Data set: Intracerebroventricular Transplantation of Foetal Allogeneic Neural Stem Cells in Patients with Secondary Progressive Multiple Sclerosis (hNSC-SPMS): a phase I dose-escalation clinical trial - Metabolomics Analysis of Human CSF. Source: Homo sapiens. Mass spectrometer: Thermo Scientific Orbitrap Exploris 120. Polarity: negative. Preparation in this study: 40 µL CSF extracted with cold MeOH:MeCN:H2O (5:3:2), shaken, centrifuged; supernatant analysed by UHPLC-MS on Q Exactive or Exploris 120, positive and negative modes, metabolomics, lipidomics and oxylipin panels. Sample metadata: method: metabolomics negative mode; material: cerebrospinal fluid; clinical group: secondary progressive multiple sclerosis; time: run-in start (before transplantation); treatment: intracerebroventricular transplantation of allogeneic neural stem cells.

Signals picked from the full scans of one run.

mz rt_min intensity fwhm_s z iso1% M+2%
445.2393 3.55 6.7e4 11 - - -
357.0138 3.55 6.3e4 6 - - -
946.2014 3.56 5.4e5 6 1 52 -
498.0926 3.56 3.6e5 18 - - -
951.2338 3.56 1.6e5 5 1 78 -
421.1484 3.56 1.2e5 4 - - -
669.1206 3.56 2.5e5 4 1 64 -
167.8367 3.56 2.0e5 11 - - -
169.8336 3.57 1.7e5 11 - - -
74.9908 3.57 9.2e4 4 - - -
884.1116 3.57 8.3e4 2 - - -
759.1703 3.57 8.0e4 4 - - -
857.0926 3.57 5.8e5 2 1 65 79
821.1166 3.57 2.1e5 2 1 70 50
103.0037 3.57 7.6e4 9 - - -
795.1469 3.58 3.3e5 4 - - -
797.1453 3.58 2.5e5 3 1 59 -
579.0703 3.58 1.1e5 3 1 44 -
971.2243 3.58 8.3e4 5 - - -
316.0794 3.58 8.3e4 5 - - -
731.0666 3.58 7.8e4 3 1 61 -
885.1121 3.58 7.8e4 2 - - -
497.0928 3.58 1.1e6 23 - - -
945.2018 3.58 1.0e6 6 - - -
341.1740 3.58 5.8e5 12 - - -
735.1439 3.58 4.2e5 2 1 64 65
371.0658 3.58 2.6e5 2 1 24 15
343.1710 3.58 2.5e5 11 - - -
321.0628 3.59 7.0e4 4 - - -
873.1068 3.59 1.1e5 4 - - -
872.1092 3.59 7.5e4 4 - - -
159.9393 3.60 6.5e5 25 - - -
118.9183 3.60 1.8e5 5 - - -
423.0741 3.60 1.4e5 16 - - -
160.8679 3.60 9.0e4 7 - - -
112.9881 3.60 4.5e5 7 1 11 -
114.9493 3.61 1.7e5 16 - - -
449.3404 3.61 1.2e5 3 - - -
82.9542 3.61 1.2e5 8 - - -
874.1070 3.61 7.3e4 4 - - -
748.1486 3.61 8.9e5 2 1 53 42
505.0513 3.61 2.7e5 2 1 44 29
214.8593 3.61 1.6e5 3 - - -
295.2644 3.61 1.3e5 3 - - -
523.0622 3.61 1.1e5 2 - - -
685.1517 3.62 5.2e5 2 1 62 40
803.0870 3.62 5.0e5 2 1 68 54
667.1411 3.62 2.8e5 2 1 65 29
218.8521 3.62 7.7e4 4 - - -
349.0551 3.62 7.2e4 7 - - -
126.9050 3.62 5.1e5 8 - - -
149.0096 3.63 8.4e5 9 - - -
806.1347 3.63 7.1e5 3 1 60 38
99.9257 3.63 2.9e5 13 - - -
861.0736 3.63 2.3e5 2 - - -
862.0752 3.63 2.2e5 2 1 79 46
158.8710 3.63 1.9e5 9 - - -
160.9375 3.63 1.9e5 5 - - -
174.8871 3.63 1.5e5 5 - - -
810.1318 3.63 7.9e4 2 - - -
132.8679 3.63 1.2e6 16 - - -
134.8649 3.63 7.7e5 18 - - -
125.9003 3.63 5.4e5 10 - - -
256.8463 3.63 1.5e5 8 - - -
162.8662 3.63 7.0e4 8 - - -
134.8661 3.64 3.9e5 19 - - -
125.8991 3.64 3.4e5 8 - - -
217.8539 3.64 3.0e5 13 - - -
216.8538 3.64 1.2e6 9 - - -
136.8632 3.64 3.0e5 9 - - -
127.8973 3.64 2.2e5 9 - - -
653.0888 3.64 8.4e4 1 - - -
123.9021 3.64 1.3e6 10 - - -
160.9433 3.64 1.3e5 2 - - -
371.1383 3.64 1.0e5 1 - - -
803.1038 3.65 3.4e5 1 1 68 66
822.1175 3.65 2.6e5 2 - - -
823.1149 3.65 2.2e5 2 - - -
835.1328 3.65 1.7e5 1 - - -
351.2028 3.65 1.4e5 2 - - -
421.1485 3.65 1.1e5 1 - - -
276.0538 3.65 8.3e4 2 - - -
732.1184 3.65 3.0e5 2 1 61 35
753.1031 3.65 1.9e5 1 - - -
732.0675 3.65 1.6e5 2 - - -
581.0498 3.65 1.6e5 2 - - -
261.9846 3.65 8.6e4 2 - - -
151.0064 3.66 4.6e5 2 - - -
857.0930 3.66 3.3e5 2 1 84 84
403.3066 3.66 1.8e5 2 - - -
903.5256 3.66 1.0e5 2 - - -
879.0856 3.66 1.2e6 2 1 64 68
824.1455 3.66 9.3e5 2 1 79 62
167.0435 3.66 5.3e5 3 - - -
761.1498 3.66 4.8e5 2 1 68 -
521.0829 3.66 4.6e5 4 1 42 -
315.0579 3.66 4.2e5 4 - - -
731.1208 3.66 3.1e5 2 - - -
821.1167 3.66 3.1e5 2 - - -
449.2947 3.66 2.1e5 2 - - -
599.0605 3.66 2.1e5 2 - - -
375.2753 3.66 1.8e5 2 - - -
594.3750 3.66 1.6e5 2 - - -
367.2435 3.66 1.2e5 3 - - -
150.0091 3.67 1.1e6 2 - - -
299.0988 3.67 9.1e5 8 - - -
227.0588 3.67 4.5e5 3 - - -
93.0190 3.67 2.9e5 3 - - -
112.9550 3.67 1.7e5 2 - - -
275.0544 3.67 1.0e6 5 - - -
93.0013 3.67 3.0e5 2 - - -
801.1970 3.67 2.9e5 3 - - -
407.2655 3.67 1.6e5 2 - - -
285.0652 3.67 1.5e5 4 - - -
655.0692 3.67 1.3e5 8 - - -
226.0616 3.68 7.0e5 2 - - -
78.9189 3.68 5.4e5 52 - - -
299.0265 3.68 5.3e5 5 - - -
211.0464 3.68 3.3e5 1 - - -
800.1971 3.68 3.1e5 3 - - -
373.0452 3.68 1.1e6 2 - - -
243.0533 3.68 9.9e5 4 - - -
241.0391 3.68 6.8e5 3 - - -
467.2866 3.68 6.6e5 8 1 30 -
74.9908 3.68 6.2e5 3 - - -
92.0216 3.68 6.0e5 3 - - -
99.9257 3.68 5.3e5 6 - - -
277.0513 3.68 5.3e5 4 - - -
447.0640 3.68 5.1e5 4 - - -
419.1514 3.68 4.7e5 4 - - -
365.1641 3.68 4.7e5 4 - - -
321.0628 3.68 3.8e5 2 - - -
701.5941 3.68 3.2e5 3 - - -
227.0220 3.68 3.0e5 4 - - -
617.4825 3.68 2.8e5 3 - - -
781.0939 3.68 2.6e5 2 - - -
443.2421 3.68 2.5e5 5 - - -
74.9900 3.68 2.4e5 4 - - -
523.0807 3.68 2.2e5 2 - - -
173.0251 3.68 2.1e5 4 - - -
576.1616 3.68 2.0e5 4 - - -
465.1100 3.68 2.9e5 4 - - -
846.2044 3.68 2.8e5 4 - - -
169.0345 3.68 2.3e5 3 - - -
848.2025 3.68 1.3e5 2 - - -
174.8872 3.68 1.3e5 7 - - -
135.8948 3.69 5.5e5 3 - - -
156.9446 3.69 5.0e5 13 - - -
317.0723 3.69 3.3e5 4 - - -
247.0438 3.69 3.1e5 3 - - -
166.9937 3.69 2.9e5 10 - - -
132.9002 3.69 2.6e5 4 - - -
82.9541 3.69 1.6e5 1 - - -
159.9393 3.69 1.3e6 8 - - -
802.1950 3.69 3.2e5 3 - - -
137.8919 3.69 2.6e5 4 - - -
374.0447 3.69 1.7e5 6 - - -
265.1478 3.69 1.3e5 3 - - -
745.1176 3.70 2.1e5 4 - - -
201.9575 3.70 1.6e5 5 - - -
677.5499 3.70 1.6e5 4 - - -
574.1092 3.70 1.3e5 4 - - -
894.1566 3.71 3.9e5 5 - - -
931.1306 3.71 2.1e5 3 - - -
677.1045 3.71 1.9e5 1 - - -
746.1180 3.71 1.6e5 4 - - -
523.0622 3.71 3.7e5 2 - - -
160.9374 3.71 2.2e5 2 - - -
929.1324 3.71 1.8e5 4 - - -
655.1229 3.72 3.7e5 2 - - -
882.0846 3.72 3.3e5 2 1 47 -
299.0809 3.72 2.8e5 5 - - -
656.1232 3.72 2.5e5 2 - - -
248.5817 3.72 1.7e5 2 - - -
581.0491 3.72 1.6e5 2 - - -
879.0856 3.72 9.5e5 2 1 63 -
761.1495 3.72 3.7e5 2 1 78 52
825.1456 3.72 3.5e5 2 - - -
826.1442 3.72 3.1e5 2 - - -
256.8463 3.72 2.4e5 4 - - -
824.1163 3.72 1.7e5 2 - - -
214.8593 3.72 1.4e5 4 - - -
780.1157 3.72 1.3e5 3 - - -
112.9551 3.73 2.4e5 3 - - -
509.0644 3.73 1.5e5 2 - - -
731.1213 3.73 1.4e5 2 - - -
821.1165 3.73 5.4e5 2 1 71 51
857.0928 3.73 2.4e5 3 1 83 93
375.0421 3.73 1.6e5 3 - - -
367.2436 3.73 1.2e5 1 - - -
84.9512 3.73 7.0e4 1 - - -
118.9328 3.73 8.3e5 2 - - -
803.1062 3.73 3.8e5 2 1 66 63
222.1249 3.73 1.6e5 5 - - -
241.0741 3.73 1.3e5 1 - - -
372.2939 3.73 1.2e5 2 - - -
269.2487 3.73 1.1e5 4 - - -
731.0666 3.73 1.0e5 3 - - -
300.0259 3.73 1.0e5 2 - - -
179.0561 3.73 7.9e4 4 - - -
99.9257 3.74 5.1e5 2 - - -
248.0799 3.74 3.2e5 4 - - -
392.3093 3.74 2.7e5 3 - - -
896.1546 3.74 2.0e5 6 - - -
448.0640 3.74 1.2e5 2 - - -
819.1579 3.74 8.1e4 3 - - -
785.6698 3.74 8.1e4 2 - - -
411.1696 3.74 7.9e4 3 - - -
163.0616 3.74 7.8e4 2 - - -
932.1309 3.74 7.2e4 2 - - -
597.3683 3.74 6.6e4 2 - - -
507.1216 3.74 8.4e5 6 - - -
893.1560 3.74 4.8e5 5 - - -
403.3065 3.74 4.1e5 4 1 31 -
425.1854 3.74 3.4e5 3 - - -
253.2172 3.74 2.9e5 4 1 24 -
449.2946 3.74 2.6e5 3 - - -
581.1404 3.74 2.3e5 7 1 61 -
509.1179 3.74 2.0e5 6 - - -
343.1709 3.74 1.9e5 5 - - -
403.3247 3.74 1.9e5 4 - - -
207.1058 3.74 1.7e5 3 - - -
535.0984 3.74 1.7e5 4 - - -
683.1725 3.74 1.5e5 5 - - -
82.9541 3.74 1.4e5 3 - - -
781.1139 3.74 9.2e4 3 - - -
189.0768 3.74 9.1e4 2 - - -
395.2747 3.74 9.1e4 2 - - -
730.1782 3.74 8.2e4 3 - - -
187.0612 3.74 8.2e4 3 - - -
677.4491 3.74 7.8e4 1 - - -
313.1145 3.74 7.4e4 1 - - -
242.1761 3.74 7.0e4 3 - - -
645.1305 3.75 6.3e5 4 1 54 65
341.1740 3.75 5.2e5 3 - - -
473.3850 3.75 5.1e5 3 - - -
87.0088 3.75 4.9e5 7 - - -
607.2024 3.75 1.9e5 2 1 39 66
163.0401 3.75 1.6e5 3 - - -
117.0557 3.75 1.5e5 5 - - -
579.3575 3.75 1.3e5 2 - - -
677.5496 3.75 1.3e5 3 - - -
534.3545 3.75 1.1e5 3 - - -
876.5065 3.75 1.1e5 3 - - -
158.8709 3.75 9.4e4 2 - - -
185.0819 3.75 8.3e4 3 - - -
357.0137 3.75 8.3e4 2 - - -
173.0456 3.75 8.0e4 4 - - -
72.9931 3.75 7.5e4 2 - - -
299.0505 3.75 6.7e4 3 - - -
593.3731 3.75 4.2e5 5 1 49 -
329.2882 3.75 3.6e5 2 - - -
285.0832 3.75 3.1e5 3 - - -
129.0557 3.75 2.8e5 5 - - -
281.2486 3.75 2.5e5 6 - - -
817.1579 3.75 1.8e5 2 - - -
519.1037 3.75 1.8e5 2 - - -
159.0663 3.75 1.8e5 4 - - -
702.5969 3.75 1.6e5 8 - - -
516.3910 3.75 1.5e5 5 - - -
241.0745 3.75 1.3e5 2 - - -
407.2655 3.75 1.2e5 4 - - -
779.1157 3.75 1.2e5 3 - - -
445.2391 3.75 1.1e5 3 - - -
114.0197 3.75 1.0e5 2 - - -
897.1524 3.75 9.8e4 3 - - -
170.0071 3.75 9.7e4 2 - - -
102.0197 3.75 9.5e4 2 - - -
171.0663 3.75 9.4e4 3 - - -
297.1196 3.75 7.2e4 2 - - -
723.0900 3.75 7.1e4 1 - - -
639.1274 3.75 6.7e4 3 - - -
727.1073 3.75 6.5e4 3 - - -
128.0353 3.76 1.3e6 1 - - -
155.0018 3.76 1.2e6 3 - - -
417.3405 3.76 5.4e5 4 1 31 -
895.1548 3.76 3.2e5 6 - - -
508.1217 3.76 2.8e5 5 - - -
685.1155 3.76 2.4e5 2 1 67 60
121.0296 3.76 1.9e5 3 - - -
240.0810 3.76 1.7e5 3 - - -
803.1613 3.76 1.5e5 3 - - -
237.0985 3.76 1.3e5 5 - - -
804.1611 3.76 1.3e5 2 1 75 -
721.0934 3.76 1.3e5 2 - - -
257.1758 3.76 1.2e5 3 - - -
743.1937 3.76 1.1e5 4 - - -
618.4847 3.76 1.1e5 3 - - -
215.0925 3.76 1.1e5 2 - - -
954.1236 3.76 1.0e5 3 - - -
729.1779 3.76 1.0e5 5 - - -
161.1003 3.76 1.0e5 3 - - -
465.3072 3.76 1.0e5 3 - - -
631.2465 3.76 9.4e4 2 - - -
231.0874 3.76 8.8e4 3 - - -
300.1025 3.76 8.1e4 2 - - -
721.1471 3.76 7.9e4 2 - - -
103.0401 3.76 1.1e6 3 1 6 -
669.1749 3.76 6.6e5 2 1 56 33
418.3256 3.76 5.3e5 7 1 16 -
902.5218 3.76 3.1e5 4 1 83 25
172.9580 3.76 2.8e5 2 - - -
103.0037 3.76 2.7e5 3 - - -
523.1335 3.76 2.6e5 16 - - -
179.0350 3.76 2.6e5 2 - - -
94.9806 3.76 2.6e5 2 - - -
377.2903 3.76 2.3e5 3 - - -
117.0193 3.76 2.2e5 2 - - -
453.2709 3.76 1.9e5 5 - - -
371.0658 3.76 1.8e5 5 - - -
116.9724 3.76 1.6e5 4 - - -
850.4906 3.76 1.6e5 2 - - -
225.0077 3.76 1.6e5 5 - - -
131.0350 3.76 1.5e5 5 - - -
871.6912 3.76 1.4e5 4 1 74 -
617.2309 3.76 1.4e5 2 - - -
341.1088 3.76 1.2e5 2 - - -
185.0431 3.76 1.2e5 1 - - -
804.6122 3.76 1.1e5 3 - - -
300.0435 3.76 1.1e5 3 - - -
222.1212 3.76 1.0e5 3 - - -
376.2788 3.76 9.5e4 5 - - -
761.5814 3.76 8.7e4 2 - - -
201.0768 3.76 7.8e4 2 - - -
93.0013 3.76 7.1e4 4 - - -
90.0278 3.76 6.9e4 4 - - -
279.2329 3.76 6.3e4 12 - - -
792.5761 3.77 1.1e6 2 1 47 13
818.5918 3.77 9.6e5 2 1 51 -
830.5919 3.77 7.4e5 2 1 40 27
593.1224 3.77 6.1e5 6 - - -
445.0848 3.77 5.3e5 9 1 35 36
669.1206 3.77 4.0e5 3 1 65 36
820.5633 3.77 3.7e5 2 1 53 -
778.5601 3.77 3.3e5 2 1 48 -
804.5759 3.77 2.8e5 2 1 60 -
869.6751 3.77 1.7e5 2 1 56 -
705.0971 3.77 1.7e5 3 1 50 -
140.9861 3.77 1.6e5 3 - - -
794.5476 3.77 1.5e5 2 1 81 -
311.0992 3.77 1.4e5 3 - - -
241.2173 3.77 1.4e5 15 - - -
870.6228 3.77 1.3e5 2 - - -
926.6098 3.77 1.3e5 2 - - -
136.8631 3.77 1.3e5 1 - - -
687.5788 3.77 1.3e5 2 - - -
843.6594 3.77 1.2e5 1 - - -
75.0088 3.77 1.1e5 5 - - -
307.1943 3.77 1.0e5 3 - - -
149.9447 3.77 1.0e5 3 - - -
827.5917 3.77 8.9e4 1 - - -
130.9574 3.77 7.7e4 2 - - -
547.4220 3.77 7.3e4 2 - - -
519.3907 3.77 1.1e6 3 1 38 6
351.2028 3.77 6.9e5 3 1 15 -
655.1592 3.77 5.3e5 3 1 56 35
160.9356 3.77 3.8e5 2 - - -
768.5314 3.77 1.7e5 1 - - -
715.1257 3.77 1.5e5 2 - - -
729.1415 3.77 1.5e5 2 1 73 37
161.9136 3.77 1.3e5 3 - - -
92.9280 3.77 1.1e5 6 - - -
93.0207 3.77 1.1e5 6 - - -
224.8036 3.77 7.1e4 2 - - -
521.1373 3.77 1.2e6 21 - - -
173.0819 3.77 2.4e5 2 - - -
223.7983 3.77 2.1e5 2 - - -
167.8367 3.77 1.9e5 1 - - -
169.8337 3.77 1.9e5 1 - - -
595.1197 3.77 1.8e5 4 1 41 -
221.8005 3.77 1.7e5 2 - - -
225.7959 3.77 1.2e5 2 - - -
212.8347 3.77 9.9e4 6 - - -
653.1436 3.77 9.0e4 4 - - -
465.1097 3.77 7.5e4 3 - - -
594.1228 3.78 2.9e5 12 - - -
187.0976 3.78 2.8e5 3 - - -
145.0506 3.78 2.6e5 3 - - -
361.2595 3.78 9.7e4 4 - - -
214.8329 3.78 8.1e4 6 - - -
144.9235 3.78 7.9e4 2 - - -
100.9336 3.78 2.0e5 3 - - -
208.9346 3.78 1.2e5 2 - - -
536.3808 3.78 1.1e5 4 - - -
707.0944 3.78 8.1e4 4 - - -
210.9315 3.78 6.5e4 1 - - -
201.0255 3.79 9.4e5 1 1 6 16
234.9758 3.79 6.3e5 2 - - -
217.0030 3.79 6.1e5 1 - - -
235.9737 3.79 3.9e5 2 - - -
159.9393 3.79 3.8e5 2 - - -
236.9712 3.79 2.1e5 2 - - -
134.0472 3.79 1.7e5 7 - - -
174.0020 3.79 1.3e5 1 - - -
202.9874 3.79 1.2e5 1 - - -
171.0275 3.79 9.9e4 2 - - -
119.9470 3.79 7.7e4 2 - - -
156.9909 3.79 3.3e5 2 - - -
187.0099 3.79 2.2e5 1 - - -
223.0204 3.79 1.8e5 1 - - -
